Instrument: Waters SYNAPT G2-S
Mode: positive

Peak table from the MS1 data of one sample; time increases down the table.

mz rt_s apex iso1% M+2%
137.107 702 1.2e3 - -
333.093 702 1.2e3 - -
389.093 702 5.8e2 - -
747.549 702 5.7e2 - -
276.870 702 5.2e2 - -
287.145 702 4.4e2 - -
227.128 702 4.0e2 - -
343.172 702 3.4e2 - -
305.155 702 3.2e2 - -
126.110 702 3.2e2 - -
182.128 702 3.1e2 - -
357.146 706 1.1e3 - -
421.146 706 7.6e2 - -
153.102 706 4.4e2 - -
134.096 706 4.1e2 - -
352.894 706 3.5e2 - -
286.951 706 2.9e2 - -
187.090 706 2.7e2 - -
217.144 706 2.5e2 - -
156.081 706 2.5e2 - -
204.149 706 2.1e2 - -
373.119 710 1.0e3 - -
355.150 710 8.2e2 - -
164.143 710 3.2e2 - -
220.143 710 3.2e2 - -
259.117 710 2.8e2 - -
240.003 710 2.4e2 - -
241.104 710 2.4e2 - -
299.182 710 2.1e2 - -
371.125 714 8.4e2 - -
108.080 714 5.4e2 - -
387.099 714 5.4e2 - -
178.097 714 3.9e2 - -
277.105 714 2.9e2 - -
248.871 719 9.0e2 - -
190.108 719 4.0e2 - -
141.102 719 3.6e2 - -
352.102 719 3.0e2 - -
150.091 719 3.0e2 - -
153.069 719 2.8e2 - -
845.699 719 2.5e2 - -
420.884 719 2.3e2 - -
152.061 719 2.3e2 - -
231.099 719 2.2e2 - -
141.065 719 1.5e2 - -
130.066 722 5.3e2 - -
245.137 722 4.0e2 - -
122.071 722 3.8e2 - -
232.169 722 3.0e2 - -
195.119 722 2.8e2 - -
294.938 722 2.4e2 - -
192.149 722 2.4e2 - -
309.203 722 2.2e2 - -
317.048 722 2.2e2 - -
152.021 722 2.0e2 - -
377.118 727 1.2e3 - -
193.130 727 3.8e2 - -
141.983 727 3.6e2 - -
239.090 727 3.4e2 - -
239.148 727 3.3e2 - -
182.191 727 3.0e2 - -
366.239 727 2.8e2 - -
172.111 727 2.7e2 - -
616.804 727 2.6e2 - -
136.048 727 2.4e2 - -
395.236 727 2.4e2 - -
353.078 727 1.9e2 - -
355.281 730 6.1e2 - -
612.179 730 4.5e2 - -
719.516 730 3.3e2 - -
289.153 730 3.0e2 - -
684.199 730 2.9e2 - -
259.153 730 2.8e2 - -
593.213 730 2.8e2 - -
824.724 730 2.7e2 - -
352.900 730 2.6e2 - -
836.736 730 2.5e2 - -
241.176 730 2.5e2 - -
536.792 730 2.5e2 - -
290.846 730 2.5e2 - -
565.233 730 2.3e2 - -
110.060 730 2.2e2 - -
233.077 734 8.1e2 - -
230.139 734 7.8e2 - -
761.565 734 5.2e2 51 -
164.107 734 5.0e2 - -
350.252 734 3.6e2 - -
126.066 734 3.0e2 - -
191.118 734 3.0e2 - -
417.113 734 3.0e2 - -
766.748 738 4.2e2 - -
184.110 738 4.0e2 - -
337.107 738 3.1e2 - -
461.138 738 2.6e2 - -
100.076 742 3.4e2 - -
166.950 742 3.2e2 - -
183.094 742 2.8e2 - -
152.107 742 2.6e2 - -
121.076 742 2.5e2 - -
138.091 746 3.5e2 - -
